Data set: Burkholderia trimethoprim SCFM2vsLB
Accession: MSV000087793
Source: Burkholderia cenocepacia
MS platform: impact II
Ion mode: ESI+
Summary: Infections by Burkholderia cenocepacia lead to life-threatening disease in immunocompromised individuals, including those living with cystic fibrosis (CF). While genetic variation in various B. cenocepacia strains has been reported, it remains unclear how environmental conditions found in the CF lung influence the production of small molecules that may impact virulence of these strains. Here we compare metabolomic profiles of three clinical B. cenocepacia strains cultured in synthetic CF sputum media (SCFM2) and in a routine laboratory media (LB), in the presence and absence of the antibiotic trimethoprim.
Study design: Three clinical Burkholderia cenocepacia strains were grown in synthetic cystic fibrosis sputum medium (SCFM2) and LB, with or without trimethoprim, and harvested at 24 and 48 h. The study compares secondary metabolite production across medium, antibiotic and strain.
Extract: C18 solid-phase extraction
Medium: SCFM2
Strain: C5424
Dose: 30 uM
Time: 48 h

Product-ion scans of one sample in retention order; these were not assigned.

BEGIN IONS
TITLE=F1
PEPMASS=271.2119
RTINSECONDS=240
271.213 100
156.138 35
114.102 26
72.080 5
END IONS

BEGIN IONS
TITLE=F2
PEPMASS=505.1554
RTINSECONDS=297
291.145 100
505.157 32
215.019 17
123.066 14
167.016 9
261.098 6
171.047 6
181.031 4
230.116 4
275.113 4
END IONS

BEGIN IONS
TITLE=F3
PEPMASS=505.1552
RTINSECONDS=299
291.145 100
505.157 34
215.019 20
123.066 13
167.016 9
171.047 8
261.098 6
230.117 4
275.113 4
END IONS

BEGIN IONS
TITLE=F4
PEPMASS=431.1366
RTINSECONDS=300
431.138 100
401.091 30
383.082 11
86.095 5
END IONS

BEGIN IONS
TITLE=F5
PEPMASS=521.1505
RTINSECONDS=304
291.145 100
521.152 67
231.014 41
123.066 21
261.098 5
END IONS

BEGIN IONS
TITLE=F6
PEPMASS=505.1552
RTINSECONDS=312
291.145 100
505.157 21
215.019 16
123.066 12
167.016 8
181.031 6
261.098 5
171.047 5
275.114 4
230.116 4
139.020 4
245.103 3
258.111 2
END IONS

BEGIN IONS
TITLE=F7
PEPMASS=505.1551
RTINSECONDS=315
291.145 100
505.157 20
215.019 16
292.148 15
123.066 12
167.016 8
181.031 5
261.098 5
171.047 4
230.116 4
275.113 4
245.102 3
139.020 3
258.112 2
END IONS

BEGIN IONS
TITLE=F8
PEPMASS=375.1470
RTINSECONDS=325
375.148 100
327.145 83
181.085 14
294.110 11
256.974 5
END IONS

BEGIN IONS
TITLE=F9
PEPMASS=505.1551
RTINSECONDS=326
291.145 100
505.156 16
215.019 15
292.148 15
123.065 11
181.031 6
167.015 6
261.098 5
230.116 4
275.113 4
171.047 3
245.103 3
139.021 3
END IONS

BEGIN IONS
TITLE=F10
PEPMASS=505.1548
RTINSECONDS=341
291.145 100
292.148 15
215.019 14
505.157 13
123.066 10
181.031 7
261.098 5
167.016 5
230.116 4
275.114 3
245.103 2
171.047 2
139.020 2
258.111 2
END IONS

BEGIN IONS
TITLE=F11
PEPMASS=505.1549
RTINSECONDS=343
291.145 100
292.148 15
215.019 14
505.157 12
123.066 9
181.031 6
261.098 5
167.016 4
230.116 4
275.114 4
245.103 3
171.047 2
139.021 2
END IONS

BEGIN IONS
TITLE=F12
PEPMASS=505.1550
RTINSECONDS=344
291.145 100
292.148 15
215.019 13
505.157 12
123.066 10
181.031 7
261.098 5
167.016 4
230.116 4
275.114 4
245.103 3
139.021 2
171.047 2
END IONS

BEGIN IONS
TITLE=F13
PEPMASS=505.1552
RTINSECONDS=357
291.145 100
505.157 17
215.019 14
292.148 14
123.066 10
181.031 6
167.016 6
261.098 5
230.116 4
275.114 4
171.047 3
139.020 3
245.103 3
END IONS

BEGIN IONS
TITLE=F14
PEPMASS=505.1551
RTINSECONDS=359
291.145 100
505.157 21
215.019 15
292.148 15
123.066 10
167.015 6
181.031 6
261.098 5
230.116 4
171.047 4
275.113 4
139.020 3
245.103 3
END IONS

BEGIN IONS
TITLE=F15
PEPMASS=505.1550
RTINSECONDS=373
291.145 100
292.148 15
215.019 13
123.066 9
505.157 8
181.031 7
261.098 4
230.116 4
275.114 3
167.016 2
245.103 2
END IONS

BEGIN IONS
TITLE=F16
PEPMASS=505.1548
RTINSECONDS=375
291.145 100
292.148 15
215.019 12
123.066 9
505.157 7
181.031 7
261.098 4
275.114 3
230.116 3
167.016 3
245.104 2
139.021 2
END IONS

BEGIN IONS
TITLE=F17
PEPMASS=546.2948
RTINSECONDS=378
291.146 100
120.080 14
213.004 13
546.298 12
102.055 11
END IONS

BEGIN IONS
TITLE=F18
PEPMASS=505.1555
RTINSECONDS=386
291.146 100
292.148 24
215.019 17
505.157 13
123.066 11
181.032 10
261.098 6
230.116 6
275.114 5
167.016 3
245.104 3
258.111 3
139.021 3
END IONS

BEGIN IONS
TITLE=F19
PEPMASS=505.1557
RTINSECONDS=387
291.146 100
292.148 26
215.019 18
505.158 15
123.066 12
181.032 10
261.098 7
230.116 6
275.114 5
167.016 3
245.103 3
258.111 3
139.021 3
182.037 2
END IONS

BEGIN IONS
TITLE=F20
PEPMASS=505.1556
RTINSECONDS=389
291.146 100
292.148 24
215.019 17
505.157 13
123.066 11
181.031 10
261.098 6
230.116 6
275.114 5
167.016 3
245.103 3
258.111 3
139.020 3
END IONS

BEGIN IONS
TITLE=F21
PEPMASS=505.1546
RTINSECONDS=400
291.145 100
215.019 12
503.141 11
505.156 10
123.066 9
181.031 6
261.098 4
275.114 3
245.103 3
317.053 2
167.015 2
END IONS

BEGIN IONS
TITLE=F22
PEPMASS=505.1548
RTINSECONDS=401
291.145 100
215.019 14
503.141 13
505.154 13
123.065 11
181.031 7
317.053 5
261.097 4
230.116 4
167.016 4
245.103 3
END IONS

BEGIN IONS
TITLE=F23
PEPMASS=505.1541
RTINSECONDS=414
291.145 100
505.156 21
215.020 17
503.141 15
181.032 14
123.066 12
261.098 7
230.116 5
303.145 5
167.016 4
END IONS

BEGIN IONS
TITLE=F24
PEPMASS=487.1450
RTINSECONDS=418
487.147 100
457.099 31
471.117 11
393.138 8
439.141 5
END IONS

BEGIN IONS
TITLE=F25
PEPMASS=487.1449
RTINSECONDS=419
487.147 100
457.100 29
471.117 12
393.137 12
439.145 5
END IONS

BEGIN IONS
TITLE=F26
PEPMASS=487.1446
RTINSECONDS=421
487.147 100
457.100 28
393.138 12
471.116 11
439.143 5
END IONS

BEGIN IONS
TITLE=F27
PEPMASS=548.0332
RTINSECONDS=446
291.145 100
261.007 43
199.024 27
227.019 24
211.995 11
245.983 10
474.139 7
181.085 7
363.040 6
123.066 6
459.116 3
END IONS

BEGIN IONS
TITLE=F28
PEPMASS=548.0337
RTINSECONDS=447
291.145 100
261.007 41
199.024 27
227.019 23
211.995 12
245.983 10
292.148 7
123.066 6
181.085 3
262.010 3
474.140 3
363.040 2
134.026 2
END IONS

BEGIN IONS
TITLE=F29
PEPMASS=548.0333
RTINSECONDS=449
291.145 100
261.007 41
199.024 27
227.019 23
211.995 11
245.983 11
123.066 6
134.026 2
262.009 2
END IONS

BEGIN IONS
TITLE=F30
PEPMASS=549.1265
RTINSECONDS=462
549.129 100
291.145 46
134.026 30
501.074 14
88.020 13
215.019 13
363.990 7
427.144 6
455.139 6
469.100 5
END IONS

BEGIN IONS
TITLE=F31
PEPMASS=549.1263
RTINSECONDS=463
549.130 100
291.145 26
501.073 12
134.026 10
531.118 9
199.024 8
469.098 7
227.019 7
427.145 6
455.139 6
359.135 5
88.020 4
END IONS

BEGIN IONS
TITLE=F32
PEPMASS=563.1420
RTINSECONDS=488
563.146 100
363.041 92
181.086 88
300.030 17
232.097 16
364.043 16
531.121 13
182.089 9
332.993 5
533.105 4
348.018 4
315.037 3
517.105 3
201.078 3
501.074 2
END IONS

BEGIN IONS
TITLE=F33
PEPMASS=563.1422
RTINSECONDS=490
363.040 100
563.145 100
181.085 98
300.029 19
364.043 19
232.096 19
531.120 15
182.089 9
332.994 5
348.018 4
533.105 4
315.037 4
517.103 3
201.078 3
501.073 2
END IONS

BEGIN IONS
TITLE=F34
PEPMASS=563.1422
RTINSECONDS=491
181.085 100
363.040 88
563.144 85
300.029 18
232.097 17
531.119 10
332.993 6
348.017 4
315.038 4
201.077 3
533.101 3
517.103 3
501.073 2
END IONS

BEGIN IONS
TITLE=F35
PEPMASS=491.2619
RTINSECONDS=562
418.257 100
390.262 48
462.245 24
444.236 12
230.031 6
90.053 5
END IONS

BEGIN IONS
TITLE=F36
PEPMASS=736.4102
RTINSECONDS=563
268.128 100
216.134 56
736.410 55
141.065 12
197.092 10
70.026 5
END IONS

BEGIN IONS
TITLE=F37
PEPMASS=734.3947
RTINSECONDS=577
734.396 100
139.049 92
128.070 65
145.096 56
70.027 21
214.118 20
261.182 15
147.112 11
82.064 8
266.112 7
362.270 4
END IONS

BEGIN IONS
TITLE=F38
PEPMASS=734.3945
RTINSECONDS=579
734.395 100
139.049 80
128.070 59
145.096 58
261.183 20
197.092 17
70.027 15
266.115 6
337.240 3
362.270 3
330.242 2
END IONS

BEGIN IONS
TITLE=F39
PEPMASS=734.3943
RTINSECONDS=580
734.396 100
139.050 94
145.097 59
261.182 33
197.092 18
70.027 12
266.112 5
END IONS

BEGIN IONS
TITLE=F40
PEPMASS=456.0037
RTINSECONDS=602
456.006 100
410.000 34
361.997 17
330.024 5
389.991 5
END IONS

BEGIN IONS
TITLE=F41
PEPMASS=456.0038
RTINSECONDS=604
456.006 100
410.001 25
361.998 13
394.979 11
330.023 4
END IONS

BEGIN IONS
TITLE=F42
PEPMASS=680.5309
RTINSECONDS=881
353.266 100
350.258 54
515.396 26
231.142 10
387.242 2
END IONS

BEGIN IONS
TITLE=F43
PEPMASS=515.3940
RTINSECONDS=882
350.258 100
231.143 51
515.396 37
112.027 34
223.049 29
387.241 22
295.194 17
131.001 16
313.204 15
331.217 10
240.149 6
85.100 6
71.084 5
121.033 3
203.130 2
359.263 2
END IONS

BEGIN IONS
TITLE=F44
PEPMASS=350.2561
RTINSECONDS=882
350.258 100
131.001 75
295.194 46
313.205 41
112.027 34
223.049 19
95.085 9
85.099 5
81.068 5
END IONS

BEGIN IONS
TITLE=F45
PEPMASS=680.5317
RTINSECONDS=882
353.266 100
350.258 55
515.396 23
231.142 9
END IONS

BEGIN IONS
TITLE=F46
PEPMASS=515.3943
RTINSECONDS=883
350.258 100
231.142 49
515.396 37
112.027 33
387.242 23
295.194 19
131.001 16
313.205 15
85.100 6
71.084 4
121.033 4
END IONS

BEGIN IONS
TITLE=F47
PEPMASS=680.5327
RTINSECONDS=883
353.266 100
350.258 58
515.396 25
231.142 10
387.241 2
END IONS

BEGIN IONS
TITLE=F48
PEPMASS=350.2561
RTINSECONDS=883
350.258 100
131.000 90
295.194 53
313.205 42
112.027 34
85.100 8
98.975 7
END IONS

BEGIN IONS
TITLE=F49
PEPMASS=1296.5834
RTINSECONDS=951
659.287 100
1296.588 47
660.290 35
977.938 17
637.305 4
END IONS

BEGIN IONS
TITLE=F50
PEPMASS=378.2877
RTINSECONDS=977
378.289 100
131.001 79
323.226 53
341.237 43
112.028 35
95.084 18
END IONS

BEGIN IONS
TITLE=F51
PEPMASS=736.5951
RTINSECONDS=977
381.297 100
378.289 38
557.442 17
245.158 4
END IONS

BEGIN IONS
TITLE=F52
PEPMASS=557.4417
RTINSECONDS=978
378.288 100
245.158 82
557.442 69
112.027 35
323.226 25
415.272 25
95.084 10
208.139 6
71.084 5
END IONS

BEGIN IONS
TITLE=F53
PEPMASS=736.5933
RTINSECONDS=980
381.297 100
378.289 42
557.442 20
245.158 5
END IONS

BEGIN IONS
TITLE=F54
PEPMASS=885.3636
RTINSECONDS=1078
119.084 100
885.366 82
689.244 11
377.056 8
649.209 8
807.319 6
767.290 6
313.195 2
END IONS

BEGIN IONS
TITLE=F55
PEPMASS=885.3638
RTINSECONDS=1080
119.085 100
885.365 63
91.053 18
377.055 9
689.242 6
649.210 6
495.134 5
807.319 5
767.288 4
571.161 4
313.195 2
END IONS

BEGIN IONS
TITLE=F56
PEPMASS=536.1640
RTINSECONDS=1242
281.051 100
299.062 79
147.065 47
149.045 42
73.045 34
503.108 26
326.967 16
536.165 15
519.139 15
221.085 11
344.977 11
225.043 9
167.055 9
415.037 8
223.064 7
341.019 7
239.095 6
359.029 6
265.022 5
END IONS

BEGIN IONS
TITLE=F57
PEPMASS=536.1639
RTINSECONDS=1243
281.051 100
299.062 62
147.065 44
149.044 36
503.108 30
73.045 28
519.139 18
536.165 16
326.966 16
221.084 13
344.977 11
415.037 9
207.032 8
225.043 8
341.018 7
265.020 6
223.064 6
239.095 5
167.055 5
359.029 4
297.081 3
267.000 2
END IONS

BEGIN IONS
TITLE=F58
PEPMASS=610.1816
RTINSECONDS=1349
355.070 100
73.045 76
610.183 62
221.084 61
266.999 51
281.051 43
147.065 41
285.010 37
149.044 33
299.061 30
239.095 29
400.985 16
326.966 8
344.976 7
418.997 7
167.055 6
371.101 5
577.125 5
415.037 3
END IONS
